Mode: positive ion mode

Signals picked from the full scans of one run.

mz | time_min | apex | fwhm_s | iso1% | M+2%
1021.445 | 13.64 | 3.3e1 | 6 | - | -
511.729 | 13.64 | 2.0e1 | 4 | - | -
711.197 | 13.65 | 3.3e1 | 5 | - | -
291.606 | 13.65 | 3.0e1 | 9 | - | -
987.505 | 13.65 | 2.5e1 | 4 | 76 | -
639.122 | 13.65 | 2.3e1 | 5 | - | -
542.176 | 13.65 | 2.2e1 | 8 | - | -
1023.429 | 13.65 | 1.8e1 | 4 | - | -
304.972 | 13.66 | 4.3e1 | 5 | - | -
538.181 | 13.66 | 2.3e1 | 9 | - | -
540.184 | 13.67 | 5.7e1 | 7 | - | -
290.604 | 13.67 | 5.3e1 | 6 | - | -
271.090 | 13.67 | 4.1e1 | 14 | - | -
536.190 | 13.67 | 2.6e1 | 5 | - | -
512.723 | 13.67 | 1.3e1 | 3 | - | -
542.190 | 13.68 | 2.2e1 | 4 | - | -
339.292 | 13.68 | 1.7e1 | 5 | - | -
745.400 | 13.68 | 1.4e1 | 5 | - | -
917.489 | 13.69 | 4.5e1 | 4 | - | -
115.961 | 13.69 | 2.3e1 | 6 | - | -
101.070 | 13.69 | 2.0e1 | 16 | - | -
144.977 | 13.70 | 2.0e1 | 3 | - | -
541.175 | 13.71 | 5.7e1 | 5 | - | -
536.176 | 13.72 | 2.5e1 | 5 | - | -
771.386 | 13.72 | 1.4e1 | 3 | - | -
112.516 | 13.72 | 3.1e1 | 20 | - | -
435.236 | 13.72 | 2.5e1 | 3 | - | -
141.957 | 13.72 | 2.4e1 | 7 | - | -
158.960 | 13.72 | 2.1e1 | 9 | - | -
377.315 | 13.72 | 1.8e1 | 5 | - | -
543.367 | 13.73 | 2.6e1 | 3 | 41 | -
685.099 | 13.73 | 1.5e1 | 6 | - | -
290.602 | 13.74 | 4.0e1 | 4 | - | -
418.235 | 13.75 | 3.1e1 | 11 | - | -
484.272 | 13.75 | 2.2e1 | 4 | - | -
142.989 | 13.75 | 1.7e1 | 5 | - | -
182.961 | 13.76 | 2.9e1 | 4 | - | -
243.883 | 13.77 | 3.0e1 | 3 | - | -
319.295 | 13.78 | 2.1e1 | 5 | - | -
263.232 | 13.78 | 3.8e1 | 7 | - | -
545.375 | 13.78 | 2.7e1 | 6 | - | -
110.019 | 13.78 | 1.7e1 | 5 | - | -
245.226 | 13.78 | 1.5e1 | 4 | - | -
112.518 | 13.79 | 2.8e1 | 6 | - | -
115.965 | 13.79 | 2.6e1 | 7 | - | -
457.232 | 13.80 | 2.7e1 | 11 | - | -
141.954 | 13.80 | 1.5e1 | 2 | - | -
468.395 | 13.80 | 1.4e1 | 3 | - | -
141.981 | 13.81 | 3.9e1 | 2 | - | -
546.381 | 13.81 | 1.4e1 | 6 | - | -
563.378 | 13.82 | 1.9e1 | 4 | - | -
243.884 | 13.84 | 3.8e1 | 8 | - | -
418.246 | 13.84 | 2.4e1 | 5 | - | -
113.961 | 13.84 | 1.5e1 | 6 | - | -
100.011 | 13.85 | 1.6e1 | 16 | - | -
112.514 | 13.87 | 2.4e1 | 5 | - | -
182.959 | 13.88 | 2.9e1 | 4 | - | -
110.016 | 13.88 | 2.0e1 | 7 | - | -
284.904 | 13.88 | 1.8e1 | 10 | - | -
186.980 | 13.89 | 3.2e1 | 9 | - | -
140.995 | 13.89 | 4.5e1 | 16 | - | -
280.263 | 13.89 | 2.3e1 | 2 | - | -
182.965 | 13.91 | 3.2e1 | 16 | - | -
117.960 | 13.91 | 1.9e1 | 7 | - | -
101.067 | 13.91 | 1.6e1 | 5 | - | -
101.009 | 13.91 | 1.3e1 | 4 | - | -
491.163 | 13.92 | 2.3e1 | 6 | - | -
438.384 | 13.92 | 1.8e1 | 8 | - | -
435.248 | 13.93 | 2.7e1 | 6 | - | -
115.965 | 13.93 | 2.3e1 | 5 | - | -
408.355 | 13.94 | 2.3e1 | 4 | - | -
223.983 | 13.94 | 2.2e1 | 6 | - | -
115.963 | 13.94 | 2.8e1 | 10 | - | -
241.882 | 13.95 | 2.1e1 | 12 | - | -
100.009 | 13.95 | 2.0e1 | 7 | - | -
142.992 | 13.95 | 1.7e1 | 6 | - | -
394.355 | 13.95 | 1.3e1 | 4 | - | -
113.966 | 13.96 | 1.7e1 | 13 | - | -
313.907 | 13.96 | 1.3e1 | 4 | - | -
143.959 | 13.97 | 6.0e1 | 17 | - | -
111.519 | 13.97 | 5.7e1 | 86 | - | -
101.006 | 13.98 | 1.3e1 | 3 | - | -
145.956 | 13.99 | 2.6e1 | 5 | - | -
184.985 | 14.00 | 6.5e1 | 45 | - | -
140.993 | 14.00 | 4.2e1 | 8 | - | -
186.977 | 14.00 | 3.2e1 | 3 | - | -
100.013 | 14.00 | 1.3e1 | 6 | - | -
508.326 | 14.02 | 1.5e1 | 5 | - | -
336.331 | 14.02 | 1.4e1 | 5 | - | -
158.958 | 14.03 | 2.2e1 | 4 | - | -
633.403 | 14.03 | 1.9e1 | 4 | - | -
418.229 | 14.05 | 1.4e1 | 3 | - | -
482.427 | 14.05 | 1.4e1 | 4 | - | -
599.394 | 14.05 | 1.8e1 | 4 | - | -
143.960 | 14.07 | 5.3e1 | 20 | - | -
186.977 | 14.07 | 3.2e1 | 5 | - | -
145.953 | 14.07 | 2.8e1 | 7 | - | -
356.282 | 14.07 | 1.3e1 | 7 | - | -
614.466 | 14.08 | 1.5e1 | 8 | - | -
356.282 | 14.09 | 1.3e1 | 7 | - | -
115.965 | 14.10 | 2.6e1 | 4 | - | -
245.225 | 14.10 | 2.5e1 | 8 | - | -
243.880 | 14.11 | 4.6e1 | 10 | - | -
417.233 | 14.11 | 4.3e1 | 5 | - | -
182.960 | 14.11 | 3.1e1 | 2 | - | -
491.154 | 14.11 | 2.3e1 | 5 | - | -
570.437 | 14.11 | 1.4e1 | 6 | - | -
165.991 | 14.14 | 2.5e1 | 7 | - | -
578.537 | 14.14 | 1.3e1 | 3 | - | -
353.321 | 14.15 | 4.8e1 | 5 | - | -
243.885 | 14.15 | 4.0e1 | 7 | - | -
487.342 | 14.15 | 1.6e1 | 3 | - | -
333.146 | 14.16 | 2.7e1 | 4 | - | -
111.519 | 14.16 | 6.0e1 | 35 | - | -
101.070 | 14.16 | 2.7e1 | 17 | - | -
397.377 | 14.16 | 2.3e1 | 7 | - | -
658.496 | 14.16 | 1.3e1 | 4 | - | -
452.380 | 14.17 | 3.1e1 | 9 | - | -
235.166 | 14.18 | 1.5e1 | 7 | - | -
284.906 | 14.18 | 1.5e1 | 4 | - | -
610.357 | 14.19 | 1.8e1 | 3 | - | -
145.951 | 14.19 | 1.5e1 | 3 | - | -
457.216 | 14.21 | 1.4e1 | 6 | - | -
333.151 | 14.21 | 3.5e1 | 5 | - | -
112.517 | 14.21 | 3.5e1 | 28 | - | -
261.220 | 14.22 | 3.3e1 | 5 | - | -
182.963 | 14.22 | 2.8e1 | 8 | - | -
713.466 | 14.23 | 2.3e1 | 3 | - | -
271.079 | 14.24 | 5.0e1 | 5 | - | -
533.402 | 14.24 | 4.1e1 | 3 | - | -
417.233 | 14.24 | 3.6e1 | 12 | - | -
140.998 | 14.24 | 2.9e1 | 3 | - | -
740.425 | 14.25 | 2.8e1 | 4 | - | -
868.299 | 14.25 | 1.4e1 | 6 | - | -
756.507 | 14.26 | 6.2e1 | 7 | - | -
243.881 | 14.26 | 4.3e1 | 4 | - | -
271.193 | 14.26 | 3.8e1 | 5 | - | -
115.964 | 14.26 | 2.9e1 | 29 | - | -
336.252 | 14.26 | 2.2e1 | 3 | - | -
614.470 | 14.26 | 1.8e1 | 3 | - | -
385.190 | 14.27 | 6.1e1 | 5 | 36 | -
739.413 | 14.27 | 4.0e1 | 7 | - | -
113.966 | 14.27 | 1.5e1 | 7 | - | -
335.257 | 14.27 | 6.5e1 | 8 | - | -
739.397 | 14.27 | 3.8e1 | 6 | - | -
814.367 | 14.27 | 2.6e1 | 4 | - | -
101.066 | 14.27 | 1.6e1 | 4 | - | -
813.378 | 14.28 | 4.6e1 | 4 | - | -
693.444 | 14.28 | 4.3e1 | 5 | - | -
757.518 | 14.28 | 3.6e1 | 7 | - | -
740.907 | 14.28 | 2.4e1 | 3 | - | -
466.423 | 14.28 | 2.2e1 | 5 | - | -
649.381 | 14.28 | 1.9e1 | 3 | - | -
355.275 | 14.31 | 4.6e1 | 3 | - | -
186.978 | 14.31 | 3.4e1 | 10 | - | -
487.351 | 14.31 | 1.9e1 | 8 | - | -
615.390 | 14.32 | 6.4e1 | 7 | - | -
649.402 | 14.32 | 2.4e1 | 4 | - | -
263.235 | 14.33 | 7.4e1 | 6 | - | -
337.271 | 14.33 | 6.8e1 | 9 | 29 | -
672.417 | 14.33 | 4.6e1 | 4 | - | -
144.980 | 14.33 | 1.6e1 | 8 | - | -
573.382 | 14.35 | 4.4e1 | 6 | - | -
673.402 | 14.35 | 2.8e1 | 5 | - | -
574.397 | 14.35 | 1.8e1 | 3 | - | -
581.385 | 14.36 | 2.9e1 | 6 | - | -
101.067 | 14.36 | 1.9e1 | 4 | - | -
141.982 | 14.37 | 4.4e1 | 3 | - | -
570.453 | 14.37 | 1.7e1 | 4 | - | -
270.602 | 14.37 | 1.6e1 | 4 | - | -
594.580 | 14.37 | 1.3e1 | 8 | - | -
158.967 | 14.38 | 1.5e1 | 3 | - | -
143.958 | 14.38 | 5.8e1 | 6 | - | -
223.985 | 14.40 | 2.3e1 | 10 | - | -
142.987 | 14.40 | 2.1e1 | 7 | - | -
542.183 | 14.40 | 2.0e1 | 4 | - | -
540.175 | 14.41 | 3.1e1 | 4 | - | -
312.259 | 14.41 | 2.2e1 | 6 | - | -
243.881 | 14.42 | 5.4e1 | 12 | - | -
101.503 | 14.42 | 1.3e1 | 9 | - | -
291.601 | 14.43 | 1.7e1 | 5 | - | -
141.983 | 14.43 | 4.1e1 | 4 | - | -
182.965 | 14.43 | 3.3e1 | 10 | - | -
639.117 | 14.43 | 2.2e1 | 4 | - | -
140.995 | 14.44 | 4.1e1 | 11 | - | -
422.377 | 14.44 | 2.7e1 | 11 | - | -
506.250 | 14.44 | 2.4e1 | 6 | - | -
245.874 | 14.44 | 2.3e1 | 5 | - | -
241.884 | 14.44 | 1.5e1 | 7 | - | -
417.233 | 14.45 | 2.3e1 | 3 | - | -
100.012 | 14.45 | 1.7e1 | 3 | - | -
145.956 | 14.46 | 2.8e1 | 8 | - | -
966.518 | 14.46 | 1.8e1 | 8 | - | -
542.171 | 14.46 | 1.8e1 | 4 | - | -
286.906 | 14.48 | 1.3e1 | 12 | - | -
112.514 | 14.49 | 3.3e1 | 7 | - | -
110.018 | 14.49 | 1.8e1 | 5 | - | -
702.518 | 14.49 | 1.3e1 | 6 | - | -
541.175 | 14.50 | 7.0e1 | 9 | - | -
537.185 | 14.50 | 1.9e1 | 6 | - | -
